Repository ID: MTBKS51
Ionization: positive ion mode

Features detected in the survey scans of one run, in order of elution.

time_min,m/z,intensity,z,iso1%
15.48,533.480,7.4e1,-,-
15.48,517.449,5.6e1,-,-
15.48,439.385,5.6e1,-,-
15.48,674.647,4.8e1,-,-
15.48,433.354,4.6e1,-,-
15.48,513.524,3.8e1,-,-
15.48,660.505,3.7e1,-,-
15.48,354.289,3.3e1,-,-
15.49,498.499,9.1e1,-,-
15.49,702.540,8.7e1,-,-
15.49,422.367,8.1e1,-,-
15.49,271.273,7.5e1,-,-
15.49,648.631,6.6e1,-,-
15.49,450.398,6.6e1,-,-
15.49,488.403,5.5e1,-,-
15.49,670.605,4.9e1,-,-
15.49,595.607,4.8e1,-,-
15.49,621.603,4.8e1,-,-
15.49,555.455,4.8e1,-,-
15.49,690.678,3.6e1,-,-
15.49,172.986,3.6e1,-,-
15.50,610.617,7.5e1,-,-
15.50,575.531,6.5e1,-,-
15.50,593.579,6.1e1,-,-
15.50,500.402,4.0e1,-,-
15.50,707.505,3.4e1,-,-
15.51,497.479,8.4e1,-,-
15.51,469.435,6.6e1,-,-
15.51,457.350,5.0e1,-,-
15.51,394.342,4.1e1,-,-
15.51,412.379,3.9e1,-,-
15.51,664.475,3.2e1,-,-
15.52,516.447,7.2e1,-,-
15.52,456.450,6.6e1,-,-
15.52,464.412,6.6e1,-,-
15.52,449.376,6.0e1,-,-
15.52,662.657,5.2e1,-,-
15.52,582.485,4.2e1,-,-
15.52,429.319,4.1e1,-,-
15.52,474.405,3.9e1,-,-
15.52,601.552,3.8e1,-,-
15.52,651.657,3.7e1,-,-
15.52,407.333,3.7e1,-,-
15.52,149.950,3.7e1,-,-
15.53,468.448,9.4e1,-,-
15.53,335.279,8.0e1,-,-
15.53,502.445,5.1e1,-,-
15.53,302.902,4.3e1,-,-
15.53,523.496,9.9e1,-,-
15.53,484.481,9.0e1,-,-
15.53,271.277,7.8e1,-,-
15.53,545.472,7.4e1,-,-
15.53,366.325,6.5e1,-,-
15.53,581.577,6.1e1,-,-
15.53,629.541,5.6e1,-,-
15.53,644.604,5.5e1,-,-
15.53,672.520,4.5e1,-,-
15.53,638.659,4.1e1,-,-
15.53,673.523,3.3e1,-,-
15.54,445.329,9.7e1,-,-
15.54,571.469,9.5e1,-,-
15.54,533.479,8.4e1,-,-
15.54,443.333,6.8e1,-,-
15.54,245.878,5.7e1,-,-
15.54,399.306,4.1e1,-,-
15.54,555.562,3.9e1,-,-
15.54,627.536,3.7e1,-,-
15.54,472.382,3.4e1,-,-
15.54,751.510,3.2e1,-,-
15.55,484.485,8.6e1,-,-
15.55,145.956,6.5e1,-,-
15.55,616.469,6.3e1,-,-
15.55,747.567,3.7e1,-,-
15.55,486.395,3.6e1,-,-
15.55,428.416,3.3e1,-,-
15.56,492.449,1.1e2,-,-
15.56,452.401,9.5e1,-,-
15.56,438.384,9.2e1,-,-
15.56,579.560,7.3e1,-,-
15.56,619.585,4.8e1,-,-
15.56,412.371,3.9e1,-,-
15.56,710.649,3.3e1,-,-
15.57,529.434,9.7e1,-,-
15.57,487.371,7.5e1,-,-
15.57,426.399,4.9e1,-,-
15.57,609.617,4.7e1,-,-
15.57,336.295,4.3e1,-,-
15.57,601.462,4.0e1,-,-
15.58,600.506,1.1e2,-,-
15.58,567.556,6.7e1,-,-
15.58,621.605,6.7e1,-,-
15.58,513.412,6.6e1,-,-
15.58,439.392,6.2e1,-,-
15.58,415.300,4.7e1,-,-
15.58,663.468,4.7e1,-,-
15.58,692.687,3.5e1,-,-
15.58,540.442,7.7e1,-,-
15.58,501.403,5.8e1,-,-
15.58,575.413,4.9e1,-,-
15.58,397.343,4.8e1,-,-
15.58,500.514,3.6e1,-,-
15.59,608.605,9.0e1,-,-
15.59,465.409,8.1e1,-,-
15.59,610.623,7.0e1,-,-
15.59,425.374,5.2e1,-,-
15.59,633.605,5.2e1,-,-
15.59,637.631,4.2e1,-,-
15.59,541.555,4.0e1,-,-
15.59,525.408,3.2e1,-,-
15.59,511.391,3.2e1,-,-
15.60,576.545,1.2e2,-,-
15.60,565.540,9.5e1,-,-
15.60,464.410,8.0e1,-,-
15.60,559.492,7.5e1,-,-
15.60,470.465,7.3e1,-,-
15.60,591.560,6.6e1,-,-
15.60,790.589,4.8e1,-,-
15.60,486.382,4.7e1,-,-
15.60,407.338,4.6e1,-,-
15.60,666.675,4.1e1,-,-
15.60,499.502,3.6e1,-,-
15.60,282.278,3.6e1,-,-
15.60,392.307,3.3e1,-,-
15.61,614.488,1.1e2,-,-
15.61,702.551,9.0e1,-,-
15.61,366.320,7.9e1,-,-
15.61,650.650,6.5e1,-,-
15.61,664.672,5.1e1,-,-
15.61,409.352,4.3e1,-,-
15.61,533.368,4.2e1,-,-
15.61,834.624,3.2e1,-,-
15.61,539.418,3.2e1,-,-
15.62,580.571,1.3e2,-,-
15.62,512.520,9.7e1,-,-
15.62,493.449,9.5e1,-,-
15.62,547.494,9.2e1,-,-
15.62,504.445,9.0e1,-,-
15.62,447.360,7.6e1,-,-
15.62,632.607,7.4e1,-,-
15.62,659.520,6.6e1,-,-
15.62,425.366,6.3e1,-,-
15.62,441.348,5.4e1,-,-
15.62,703.533,4.6e1,-,-
15.62,684.610,4.6e1,-,-
15.62,651.659,4.4e1,-,-
15.62,420.351,3.9e1,-,-
15.62,341.287,3.2e1,-,-
15.62,395.332,3.2e1,-,-
15.63,504.452,8.9e1,-,-
15.63,464.418,6.3e1,-,-
15.63,515.426,6.3e1,-,-
15.63,488.410,6.2e1,-,-
15.63,700.555,5.5e1,-,-
15.63,394.349,4.7e1,-,-
15.63,373.244,3.8e1,-,-
15.64,578.558,1.2e2,-,-
15.64,480.450,1.2e2,-,-
15.64,454.374,1.1e2,-,-
15.64,485.379,9.5e1,-,-
15.64,630.591,6.7e1,-,-
15.64,439.386,5.9e1,-,-
15.64,426.404,3.8e1,-,-
15.64,704.697,3.6e1,-,-
15.64,509.482,9.9e1,-,-
15.64,594.587,9.8e1,-,-
15.64,529.428,9.7e1,-,-
15.64,498.501,9.4e1,-,-
15.64,438.390,8.9e1,-,-
15.64,495.467,8.9e1,-,-
15.64,583.489,5.2e1,-,-
15.64,273.166,4.8e1,-,-
15.64,429.316,4.3e1,-,-
15.65,516.442,9.0e1,-,-
15.65,487.377,8.4e1,-,-
15.65,568.579,8.0e1,-,-
15.65,636.626,7.8e1,-,-
15.65,423.347,7.8e1,-,-
15.65,475.396,7.0e1,-,-
15.65,422.364,5.9e1,-,-
15.65,489.337,5.8e1,-,-
15.65,363.279,4.9e1,-,-
15.65,419.329,4.7e1,-,-
15.65,672.642,4.6e1,-,-
15.66,578.565,1.2e2,-,-
15.66,551.523,9.6e1,-,-
15.66,513.508,5.4e1,-,-
15.66,655.551,4.1e1,-,-
15.67,505.448,7.8e1,-,-
15.67,365.290,3.4e1,-,-
15.67,302.899,3.1e1,-,-
15.68,702.536,9.5e1,-,-
15.68,437.374,7.9e1,-,-
15.68,610.617,7.5e1,-,-
15.68,357.258,7.0e1,-,-
15.68,593.571,6.6e1,-,-
15.68,471.365,5.4e1,-,-
15.68,747.566,4.6e1,-,-
15.68,457.352,4.2e1,-,-
15.68,715.207,3.6e1,-,-
15.69,484.491,9.2e1,-,-
15.69,571.469,8.4e1,-,-
15.69,636.641,8.0e1,-,-
15.69,491.429,7.8e1,-,-
15.69,557.461,7.7e1,-,-
15.69,379.304,7.4e1,-,-
15.69,589.549,7.4e1,-,-
15.69,600.547,7.2e1,-,-
15.69,467.423,7.2e1,-,-
15.69,461.378,6.6e1,-,-
15.69,613.533,6.5e1,-,-
15.69,676.665,5.4e1,-,-
15.69,446.345,5.3e1,-,-
15.69,488.420,4.9e1,-,-
15.69,454.445,4.4e1,-,-
15.69,426.396,4.4e1,-,-
15.69,500.404,4.3e1,-,-
15.69,639.655,3.6e1,-,-
15.69,804.607,3.2e1,-,-
15.69,482.466,1.3e2,-,-
15.69,594.592,1.1e2,-,-
15.69,584.491,1.0e2,-,-
15.69,615.516,9.9e1,-,-
15.69,642.563,6.8e1,-,-
15.69,477.413,6.6e1,-,-
15.69,704.543,4.4e1,-,-
15.70,590.566,1.1e2,-,-
15.70,521.479,9.8e1,-,-
15.70,622.617,9.2e1,-,-
15.70,567.554,7.1e1,-,-
15.70,473.370,6.7e1,-,-
15.70,456.449,6.6e1,-,-
15.70,674.650,5.8e1,-,-
15.70,659.526,5.3e1,-,-
15.70,555.568,5.0e1,-,-
15.70,486.503,3.4e1,-,-
15.70,556.586,3.3e1,-,-
15.71,537.510,1.1e2,-,-
15.71,599.504,7.3e1,-,-
15.71,453.794,4.1e1,-,-
15.71,217.107,4.0e1,-,-
15.72,511.500,1.0e2,-,-
15.72,596.606,7.2e1,1,61
15.72,146.984,5.3e1,-,-
15.72,688.665,5.1e1,-,-
15.72,419.337,4.4e1,-,-
15.72,282.277,3.9e1,-,-
15.72,354.299,3.6e1,-,-
15.73,512.514,1.1e2,-,-
15.73,495.460,1.1e2,-,-
15.73,452.405,1.0e2,-,-
15.73,335.277,9.8e1,-,-
15.73,593.578,7.1e1,-,-
15.73,746.561,7.0e1,-,-
15.73,463.398,6.5e1,-,-
15.73,489.415,6.3e1,-,-
15.73,435.366,6.3e1,-,-
15.73,455.425,6.0e1,-,-
15.73,339.339,4.7e1,-,-
15.73,499.508,4.4e1,-,-
15.73,469.353,4.3e1,-,-
15.73,474.396,4.2e1,-,-
15.73,500.506,4.0e1,-,-
15.74,558.498,1.0e2,-,-
15.74,421.351,6.9e1,-,-
15.74,439.383,6.2e1,-,-
15.74,486.390,4.5e1,-,-
15.74,431.334,4.5e1,-,-
15.74,313.246,4.1e1,-,-
15.74,645.619,4.0e1,-,-
15.74,686.663,3.4e1,-,-
15.74,686.200,3.3e1,1,68
15.75,636.630,8.5e1,-,-
15.75,476.418,7.4e1,-,-
15.75,502.427,7.3e1,-,-
15.75,503.431,7.0e1,-,-
15.75,670.597,6.7e1,-,-
15.75,379.299,6.5e1,-,-
15.75,384.346,5.7e1,-,-
15.75,542.560,4.1e1,-,-
15.75,349.287,3.6e1,-,-
15.75,602.554,1.2e2,-,-
15.75,438.383,1.1e2,-,-
15.75,512.411,1.0e2,-,-
15.75,380.328,8.0e1,-,-
15.75,591.568,7.4e1,-,-
15.75,567.565,6.0e1,-,-
15.75,716.548,5.5e1,-,-
15.75,407.338,5.4e1,-,-
15.75,489.330,4.7e1,-,-
15.75,456.455,4.4e1,-,-
15.75,419.327,4.3e1,-,-
15.75,102.085,3.7e1,-,-
15.75,795.553,3.6e1,-,-
15.76,554.559,1.1e2,-,-
15.76,466.423,1.0e2,-,-
15.76,579.561,9.6e1,-,-
15.76,459.349,8.0e1,-,-
15.76,284.908,7.0e1,-,-
15.76,408.356,6.0e1,-,-
15.76,527.534,5.4e1,-,-
15.76,541.551,5.4e1,-,-
15.76,511.390,4.4e1,-,-
15.76,533.365,4.3e1,-,-
15.76,659.634,3.9e1,-,-
15.76,470.353,3.3e1,-,-
15.77,223.987,8.6e1,-,-
15.77,472.371,3.8e1,-,-
15.78,143.962,1.1e2,-,-
15.78,357.256,8.9e1,-,-
15.78,543.451,8.4e1,-,-
15.78,484.489,7.1e1,-,-
15.78,746.575,6.7e1,-,-
15.78,641.565,6.7e1,-,-
15.78,528.546,4.9e1,-,-
15.78,674.501,3.6e1,-,-
15.78,788.600,3.4e1,-,-
15.78,453.782,3.4e1,-,-
15.78,322.297,3.2e1,-,-
15.79,598.514,1.0e2,-,-
15.79,632.614,8.4e1,-,-
15.79,497.486,7.8e1,-,-
15.79,479.431,7.6e1,-,-
15.79,463.389,7.5e1,-,-
15.79,447.359,6.8e1,-,-
15.79,446.352,4.5e1,-,-
15.79,499.501,3.9e1,-,-
15.80,594.589,1.2e2,1,54
15.80,401.288,1.1e2,-,-
15.80,547.495,9.9e1,-,-
15.80,450.396,7.6e1,-,-
15.80,411.357,7.6e1,-,-
15.80,533.377,6.3e1,-,-
15.80,527.543,4.2e1,-,-
15.80,413.377,3.4e1,-,-
15.80,458.469,3.2e1,-,-
15.80,398.363,3.1e1,-,-
15.80,504.446,9.3e1,-,-
15.80,545.466,8.7e1,-,-
15.80,699.586,4.9e1,-,-
15.81,454.378,1.2e2,-,-
15.81,509.475,1.2e2,-,-
15.81,692.627,1.0e2,-,-
15.81,603.563,7.3e1,-,-
15.81,751.522,4.8e1,-,-
15.81,327.255,3.4e1,-,-
15.81,420.355,3.2e1,-,-
15.82,563.528,1.2e2,-,-
15.82,542.439,1.1e2,-,-
15.82,484.486,8.7e1,-,-
15.82,531.458,8.2e1,-,-
15.82,585.492,7.2e1,-,-
15.82,391.288,7.1e1,-,-
15.82,688.658,5.0e1,-,-
15.82,217.103,4.8e1,-,-
15.82,393.320,4.4e1,-,-
15.82,528.561,3.8e1,-,-
15.83,551.531,1.1e2,-,-
15.83,605.570,8.4e1,-,-
15.83,449.377,7.8e1,-,-
15.83,435.360,7.4e1,-,-
15.83,662.651,7.3e1,-,-
15.83,609.600,7.1e1,-,-
15.83,559.490,7.1e1,-,-
15.83,483.459,6.7e1,-,-
15.83,672.636,5.4e1,-,-
15.83,633.608,5.4e1,-,-
15.83,396.222,4.6e1,-,-
15.83,726.627,4.3e1,-,-
15.83,354.193,4.2e1,-,-
15.83,393.309,3.9e1,-,-
15.83,647.624,3.6e1,-,-
15.84,574.535,1.2e2,-,-
15.84,530.454,9.2e1,-,-
15.84,557.460,9.1e1,-,-
15.84,397.213,8.7e1,-,-
15.84,475.398,8.4e1,-,-
15.84,476.410,7.9e1,-,-
15.84,619.590,6.3e1,-,-
15.84,655.550,5.4e1,-,-
15.84,690.672,4.7e1,-,-
15.84,652.672,4.3e1,-,-
15.84,355.289,4.1e1,-,-
15.85,558.492,1.1e2,-,-
15.85,553.550,1.0e2,-,-
15.85,503.419,9.7e1,-,-
15.85,589.538,9.2e1,-,-
15.85,433.349,8.0e1,-,-
15.85,410.923,7.5e1,-,-
15.85,660.501,5.8e1,-,-
15.85,834.616,4.8e1,-,-
15.85,524.408,4.1e1,-,-
15.85,497.377,4.0e1,-,-
15.85,431.337,3.8e1,-,-
15.86,498.399,1.2e2,-,-
15.86,385.296,6.9e1,-,-
15.86,425.364,6.8e1,-,-
15.86,471.358,5.9e1,-,-
15.86,678.681,5.2e1,-,-
15.86,551.525,1.3e2,-,-
15.86,526.529,1.2e2,-,-
